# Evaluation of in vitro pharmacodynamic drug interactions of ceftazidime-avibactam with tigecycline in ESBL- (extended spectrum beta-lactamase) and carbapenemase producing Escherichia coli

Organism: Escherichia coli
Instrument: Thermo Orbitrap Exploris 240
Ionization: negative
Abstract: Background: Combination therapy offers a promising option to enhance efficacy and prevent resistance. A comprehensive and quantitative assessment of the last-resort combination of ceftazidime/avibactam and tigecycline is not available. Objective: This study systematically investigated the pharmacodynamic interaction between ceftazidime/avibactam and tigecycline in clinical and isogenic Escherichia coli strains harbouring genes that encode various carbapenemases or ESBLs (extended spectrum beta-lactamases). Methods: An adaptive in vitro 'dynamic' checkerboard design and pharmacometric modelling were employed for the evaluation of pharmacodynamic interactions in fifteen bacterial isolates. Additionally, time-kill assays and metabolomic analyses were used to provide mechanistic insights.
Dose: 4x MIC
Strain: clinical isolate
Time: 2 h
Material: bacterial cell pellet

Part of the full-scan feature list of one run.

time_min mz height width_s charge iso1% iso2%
1.35 285.2436 2.0e5 5 - - -
1.35 315.2542 1.7e5 7 - - -
1.35 309.1531 1.7e5 9 - - -
1.35 172.1062 1.6e5 5 - - -
1.35 225.1110 1.6e5 5 - - -
1.35 266.1514 1.6e5 9 - - -
1.35 269.1396 1.5e5 4 - - -
1.35 397.2272 1.1e5 5 - - -
1.35 295.2281 9.7e4 7 - - -
1.36 155.0019 1.7e6 18 - - -
1.36 155.1079 1.5e6 5 1 11 -
1.36 263.1289 1.2e6 4 1 20 -
1.36 239.1290 5.1e5 6 - - -
1.36 277.1844 4.7e5 7 - - -
1.36 327.2542 2.7e5 6 - - -
1.36 307.1551 2.0e5 6 - - -
1.36 341.2702 1.5e5 4 - - -
1.36 243.1603 1.1e5 10 - - -
1.36 397.3328 8.9e4 2 - - -
1.37 271.2279 1.2e6 6 1 22 -
1.37 310.1741 5.8e5 8 - - -
1.37 169.1235 5.4e5 4 - - -
1.37 86.0605 2.7e5 6 - - -
1.37 313.2385 2.5e5 7 - - -
1.37 101.0245 1.5e5 14 - - -
1.37 75.0088 1.4e5 9 - - -
1.38 83.1699 1.4e6 3 - - -
1.38 85.9491 1.0e6 5 - - -
1.38 82.8344 8.9e5 6 - - -
1.38 157.0872 2.6e5 16 - - -
1.38 699.9798 1.7e5 8 - - -
1.38 85.0295 1.5e5 21 - - -
1.38 156.0015 1.2e5 9 - - -
1.40 236.1055 2.0e6 4 1 12 -
1.40 116.9286 2.0e6 18 - - -
1.40 329.1526 7.8e5 4 - - -
1.40 83.0575 6.5e5 6 - - -
1.40 233.1548 5.8e5 4 - - -
1.40 587.3587 4.7e5 2 - - -
1.40 220.1467 2.8e5 5 - - -
